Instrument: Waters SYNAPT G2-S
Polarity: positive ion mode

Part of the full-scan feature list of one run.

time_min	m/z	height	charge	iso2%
5.00	192.947	3.5e2	-	-
5.00	172.976	2.8e2	-	-
5.00	243.882	1.3e2	-	-
5.00	184.993	1.2e2	-	-
5.01	199.181	2.0e2	-	-
5.02	371.036	4.0e2	-	-
5.02	142.965	3.8e2	-	-
5.02	214.915	3.1e2	-	-
5.02	131.951	2.2e2	-	-
5.02	131.931	1.5e2	-	-
5.02	347.815	1.4e2	-	-
5.02	197.126	1.3e2	-	-
5.02	152.980	9.7e1	-	-
5.05	105.033	2.3e2	-	-
5.05	428.033	2.1e2	-	-
5.05	371.533	2.0e2	-	-
5.05	141.002	1.7e2	-	-
5.05	165.911	1.4e2	-	-
5.05	101.940	1.4e2	-	-
5.06	137.964	3.5e2	-	-
5.06	149.024	2.9e2	-	-
5.06	624.630	2.7e2	-	-
5.06	213.888	2.0e2	-	-
5.06	140.963	1.7e2	-	-
5.06	635.114	8.4e1	-	-
5.07	114.964	2.6e2	-	-
5.07	102.954	1.9e2	-	-
5.07	178.122	1.4e2	-	-
5.07	275.886	1.4e2	-	-
5.07	512.086	1.2e2	-	-
5.07	55.935	7.8e1	-	-
5.07	100.957	4.4e2	-	-
5.07	241.883	3.9e2	-	-
5.08	138.965	2.0e2	-	-
5.08	191.934	2.0e2	-	-
5.08	122.060	1.8e2	-	-
5.08	111.091	1.7e2	-	-
5.08	144.981	1.1e2	-	-
5.08	177.128	1.0e2	-	-
5.08	193.905	1.0e2	-	-
5.09	261.127	4.4e2	-	-
5.09	190.933	3.7e2	-	-
5.09	152.055	2.8e2	-	-
5.09	156.889	1.9e2	-	-
5.09	179.927	1.9e2	-	-
5.09	97.027	1.4e2	-	-
5.09	158.088	1.1e2	-	-
5.09	303.884	1.0e2	-	-
5.11	192.940	2.9e2	-	-
5.11	189.936	2.5e2	-	-
5.11	163.039	1.9e2	-	-
5.12	624.121	2.0e2	-	-
5.12	97.961	1.7e2	-	-
5.13	166.958	1.7e2	-	-
5.13	98.985	1.4e2	-	-
5.14	104.008	4.0e2	-	-
5.14	141.935	1.2e2	-	-
5.14	195.999	9.3e1	-	-
5.15	139.988	6.1e2	-	-
5.15	138.989	1.9e2	-	-
5.15	726.103	1.4e2	-	-
5.15	158.096	1.4e2	-	-
5.15	341.090	1.2e2	-	-
5.16	258.884	2.5e2	-	-
5.16	201.864	2.2e2	-	-
5.16	90.976	1.9e2	-	-
5.16	140.069	1.5e2	-	-
5.16	616.646	1.4e2	-	-
5.16	159.057	3.9e2	-	-
5.16	371.032	3.7e2	-	-
5.16	236.939	2.4e2	-	-
5.16	118.086	2.1e2	-	-
5.16	392.815	1.6e2	-	-
5.16	179.065	1.4e2	-	-
5.17	182.961	3.8e2	-	-
5.17	194.117	3.4e2	-	-
5.17	192.943	1.7e2	-	-
5.17	109.969	1.4e2	-	-
5.18	219.054	5.8e2	-	-
5.18	344.579	3.8e2	-	-
5.18	97.028	7.2e1	-	-
5.19	390.511	2.2e2	-	-
5.19	145.036	2.0e2	-	-
5.19	689.157	1.8e2	-	-
5.19	219.897	1.3e2	-	-
5.19	223.906	1.3e2	-	-
5.19	598.179	9.3e1	-	-
5.20	617.155	2.0e2	-	-
5.22	363.553	3.4e2	-	-
5.22	194.118	2.1e2	-	-
5.22	625.129	1.0e2	-	-
5.23	191.143	2.7e2	-	-
5.23	170.976	1.9e2	-	-
5.23	217.859	1.5e2	-	-
5.26	142.966	4.8e2	-	-
5.26	241.885	3.0e2	-	-
5.26	156.043	2.4e2	-	-
5.26	199.179	2.0e2	-	-
5.26	179.916	1.7e2	-	-
5.26	275.888	1.7e2	-	-
5.26	103.955	1.6e2	-	-
5.26	189.020	1.4e2	-	-
5.27	96.938	1.8e2	-	-
5.27	197.127	1.6e2	-	-
5.27	477.009	1.4e2	-	-
5.27	174.128	9.4e1	-	-
5.28	126.971	5.9e2	-	-
5.28	114.968	2.9e2	-	-
5.28	790.345	1.9e2	-	-
5.28	262.858	1.6e2	-	-
5.28	341.095	1.6e2	-	-
5.28	272.876	1.5e2	-	-
5.30	209.929	2.7e2	-	-
5.30	279.861	2.0e2	-	-
5.30	190.937	2.0e2	-	-
5.31	395.677	3.9e2	-	-
5.31	345.081	2.7e2	-	-
5.31	364.053	2.4e2	-	-
5.31	183.922	1.4e2	-	-
5.31	177.956	9.2e1	-	-
5.32	258.883	3.3e2	-	-
5.32	512.095	2.6e2	-	-
5.32	193.918	1.4e2	-	-
5.32	90.977	1.2e2	-	-
5.33	149.022	2.7e2	-	-
5.33	131.931	1.9e2	-	-
5.33	177.125	1.3e2	-	-
5.33	290.857	1.2e2	-	-
5.33	92.966	1.2e2	-	-
5.33	143.958	1.1e2	-	-
5.33	140.968	1.0e2	-	-
5.34	344.582	5.0e2	-	-
5.34	371.541	3.1e2	-	-
5.34	301.074	2.3e2	-	-
5.34	195.122	1.4e2	-	-
5.34	331.843	1.0e2	-	-
5.35	239.149	3.9e2	-	-
5.35	124.955	3.3e2	-	-
5.35	277.104	2.3e2	-	-
5.35	140.069	2.2e2	-	-
5.35	195.931	1.6e2	-	-
5.36	104.008	6.8e2	-	-
5.36	192.947	4.6e2	-	-
5.36	159.059	3.2e2	-	-
5.36	726.100	1.5e2	-	-
5.36	98.970	1.4e2	-	-
5.36	140.994	1.3e2	-	-
5.36	741.062	1.2e2	-	-
5.36	88.013	9.0e1	-	-
5.37	281.101	2.2e2	-	-
5.37	413.263	2.2e2	-	-
5.37	153.910	1.9e2	-	-
5.37	197.127	1.2e2	-	-
5.38	170.976	1.3e2	-	-
5.38	313.881	1.2e2	-	-
5.39	790.340	2.3e2	-	-
5.39	187.092	1.8e2	-	-
5.39	345.078	1.4e2	-	-
5.39	109.969	1.3e2	-	-
5.39	161.011	2.3e2	-	-
5.39	597.674	2.3e2	-	-
5.39	260.935	1.3e2	-	-
5.39	179.064	1.2e2	-	-
5.41	689.158	3.8e2	-	-
5.41	99.969	2.4e2	-	-
5.41	616.648	1.8e2	-	-
5.41	131.930	1.7e2	-	-
5.41	173.048	1.6e2	-	-
5.41	262.130	1.6e2	-	-
5.41	117.934	1.4e2	-	-
5.42	307.859	2.2e2	-	-
5.42	199.180	1.8e2	-	-
5.42	92.966	1.8e2	-	-
5.42	174.128	1.1e2	-	-
5.43	207.985	1.6e2	-	-
5.43	136.112	1.2e2	-	-
5.44	173.078	5.2e2	-	-
5.44	137.964	3.6e2	-	-
5.44	183.111	2.2e2	-	-
5.44	156.980	1.5e2	-	-
5.47	184.884	4.0e2	-	-
5.47	95.973	3.5e2	-	-
5.47	172.977	2.5e2	-	-
5.47	131.951	2.5e2	-	-
5.47	135.992	2.1e2	-	-
5.48	144.080	3.5e2	-	-
5.48	194.117	3.3e2	-	-
5.48	397.995	2.4e2	-	-
5.48	90.977	1.4e2	-	-
5.48	163.040	1.1e2	-	-
5.48	413.260	9.3e1	-	-
5.49	624.632	4.8e2	-	-
5.49	158.961	2.8e2	-	-
5.49	201.886	2.8e2	-	-
5.49	390.006	2.6e2	-	-
5.49	141.936	2.5e2	-	-
5.49	279.863	2.0e2	-	-
5.49	167.916	1.9e2	-	-
5.50	371.537	3.8e2	-	-
5.50	591.045	2.2e2	-	-
5.50	372.034	1.7e2	-	-
5.50	166.958	1.3e2	-	-
5.50	209.981	1.0e2	-	-
5.52	241.883	4.1e2	-	-
5.52	194.936	1.8e2	-	-
5.53	191.939	4.1e2	-	-
5.53	114.091	3.7e2	-	-
5.53	181.932	3.7e2	-	-
5.53	290.859	1.4e2	-	-
5.53	275.887	1.4e2	-	-
5.53	429.238	1.2e2	-	-
5.53	791.350	1.0e2	-	-
5.54	341.093	2.7e2	-	-
5.54	100.932	1.9e2	-	-
5.54	139.962	1.7e2	-	-
5.55	138.971	2.0e2	-	-
5.56	98.984	2.8e2	-	-
5.56	201.864	1.7e2	-	-
5.56	122.059	1.3e2	-	-
5.56	195.927	1.0e2	-	-
5.58	199.179	2.5e2	-	-
5.58	127.957	1.6e2	-	-
5.58	477.013	1.5e2	-	-
5.58	101.964	1.4e2	-	-
5.58	262.855	1.0e2	-	-
5.58	624.129	4.9e2	1	-
5.58	413.266	2.7e2	-	-
5.58	213.889	2.2e2	-	-
5.58	138.989	2.1e2	-	-
5.58	173.870	1.5e2	-	-
5.58	397.493	1.4e2	-	-
5.58	115.965	1.0e2	-	-
5.58	239.146	9.3e1	-	-
5.60	182.961	4.0e2	-	-
5.60	268.909	3.6e2	-	-
5.60	218.927	2.0e2	-	-
5.60	217.859	1.5e2	-	-
5.61	261.129	3.9e2	-	-
5.61	197.127	2.1e2	-	-
5.61	159.099	1.9e2	-	-
5.61	219.898	1.8e2	-	-
5.61	93.974	1.4e2	-	-
5.62	141.983	4.0e2	-	-
5.62	390.514	2.0e2	-	-
5.62	99.971	1.3e2	-	-
5.63	230.888	5.2e2	-	-
5.63	305.153	3.3e2	-	-
5.63	341.091	2.1e2	-	-
5.63	172.974	1.8e2	-	-
5.63	262.857	1.6e2	-	-
5.63	347.817	1.3e2	-	-
5.64	94.965	2.9e2	-	-
5.64	624.136	2.1e2	-	-
5.64	143.962	1.7e2	-	-
5.64	126.986	1.7e2	-	-
5.64	242.890	1.6e2	-	-
5.64	137.061	9.9e1	-	-
5.64	690.155	8.4e1	-	-
5.65	371.035	5.1e2	-	-
5.65	140.994	1.7e2	-	-
5.65	173.047	1.3e2	-	-
5.68	114.971	3.9e2	-	-
5.68	392.815	1.7e2	-	-
5.68	112.971	1.7e2	-	-
5.68	741.068	1.6e2	-	-
5.68	177.958	1.3e2	-	-
5.68	166.959	1.1e2	-	-
5.69	605.274	2.8e2	-	-
5.69	689.159	2.6e2	-	-
5.69	790.342	2.1e2	-	-
5.69	241.886	1.9e2	-	-
5.69	86.018	1.3e2	-	-
5.70	138.988	1.8e2	-	-
5.70	195.121	1.6e2	-	-
5.70	130.007	1.3e2	-	-
5.70	790.331	1.2e2	-	-
5.70	267.894	1.0e2	-	-
5.71	192.950	4.0e2	-	-
5.71	214.916	3.5e2	-	-
5.71	616.647	2.3e2	-	-
5.71	155.974	9.8e1	-	-
5.72	184.884	4.5e2	-	-
5.72	225.110	2.3e2	-	-
5.72	161.096	1.8e2	-	-
5.72	260.935	1.7e2	-	-
5.72	102.954	1.4e2	-	-
5.73	158.961	2.2e2	-	-
5.73	101.940	1.8e2	-	-
5.73	172.976	1.7e2	-	-
5.73	179.926	9.4e1	-	-
5.73	225.911	7.8e1	-	-
5.74	279.860	1.3e2	-	-
5.74	186.074	7.9e1	-	-
5.75	331.844	2.4e2	-	-
5.75	347.816	2.0e2	-	-
5.75	153.912	1.5e2	-	-
5.75	183.919	9.1e1	-	-
5.77	209.927	3.4e2	-	-
5.77	625.130	2.3e2	-	-
5.77	195.929	1.1e2	-	-
5.77	109.969	1.6e2	-	-
5.79	283.174	3.2e2	-	-
5.79	689.153	2.7e2	-	-
5.79	398.999	1.7e2	-	-
5.79	115.963	1.6e2	-	-
5.79	158.001	1.0e2	-	-
5.80	371.538	4.1e2	-	-
5.80	305.156	3.5e2	-	-
5.80	149.021	1.3e2	-	-
5.81	624.130	4.8e2	-	-
5.81	215.087	1.3e2	-	-
5.82	185.890	1.5e2	-	-
5.82	651.594	1.3e2	-	-
5.82	193.908	1.1e2	-	-
5.83	231.119	3.4e2	-	-
5.83	617.153	1.5e2	-	-
5.83	93.975	1.5e2	-	-
5.83	126.987	1.4e2	-	-
5.83	790.352	1.4e2	-	-
5.83	117.934	1.3e2	-	-
5.83	295.836	1.2e2	-	-
5.84	219.054	3.0e2	-	-
5.84	194.936	2.2e2	-	-
5.84	156.889	1.5e2	-	-
5.85	125.985	4.4e2	-	-
5.85	236.937	2.4e2	-	-
5.85	279.862	2.2e2	-	-
5.85	145.036	2.0e2	-	-
5.85	103.955	1.5e2	-	-
5.85	112.051	1.4e2	-	-
5.86	151.922	4.3e2	-	-
5.86	89.940	3.4e2	-	-
5.86	301.072	2.3e2	-	-
5.86	345.081	2.2e2	-	-
5.86	144.080	2.2e2	-	-
5.86	124.956	2.2e2	-	-
5.86	143.959	2.0e2	-	-
5.86	109.969	1.3e2	-	-
5.89	624.131	4.5e2	-	-
5.89	241.884	4.2e2	-	-
5.89	246.862	2.9e2	-	-
5.89	341.092	1.7e2	-	-
5.89	115.980	1.7e2	-	-
5.89	207.984	1.3e2	-	-
5.89	262.855	1.2e2	-	-
5.89	86.018	1.1e2	-	-
5.90	195.122	1.8e2	-	-
5.90	140.959	1.5e2	-	-
5.90	200.144	1.4e2	-	-
5.90	55.934	1.3e2	-	-
5.90	242.891	1.1e2	-	-
5.91	170.096	1.7e2	-	-
5.91	396.175	1.4e2	-	-
5.92	390.510	2.4e2	-	-
5.92	139.963	1.8e2	-	-
5.92	307.863	1.8e2	-	-
5.94	258.885	3.7e2	-	-
5.94	201.886	3.0e2	-	-
5.94	390.008	2.1e2	-	-
5.94	131.950	2.1e2	-	-
5.94	141.935	1.3e2	-	-
5.95	363.554	4.4e2	-	-
5.95	219.896	2.1e2	-	-
5.95	395.675	2.0e2	-	-
5.95	153.911	1.6e2	-	-
5.96	215.124	3.0e2	-	-
5.97	152.057	2.7e2	-	-
5.97	208.943	2.2e2	-	-
5.97	195.931	1.1e2	-	-
5.97	161.094	8.0e1	-	-
5.98	158.096	5.5e2	-	-
5.98	229.104	2.3e2	-	-
5.98	145.034	1.9e2	-	-
5.98	259.891	9.6e1	-	-
5.99	159.058	3.3e2	-	-
5.99	111.968	3.2e2	-	-
5.99	183.112	2.3e2	-	-
5.99	261.905	1.1e2	-	-
5.99	234.861	1.1e2	-	-
5.99	193.917	1.1e2	-	-
6.01	182.961	4.9e2	-	-
6.01	512.092	2.4e2	-	-
6.01	213.106	2.2e2	-	-
6.01	397.993	1.8e2	-	-
6.02	327.198	3.1e2	-	-
6.02	218.927	2.0e2	-	-
6.02	131.949	2.0e2	-	-
6.02	223.906	1.4e2	-	-
6.02	150.914	7.6e1	-	-
6.03	428.035	2.5e2	-	-
6.03	242.888	1.8e2	-	-
6.03	141.002	1.6e2	-	-
6.03	194.936	1.3e2	-	-
6.03	179.064	1.3e2	-	-
6.04	136.931	6.1e2	-	-
6.04	116.975	2.5e2	-	-
6.04	112.052	2.2e2	-	-
6.04	102.954	8.7e1	-	-
6.04	213.888	2.8e2	-	-
6.04	262.857	2.1e2	-	-
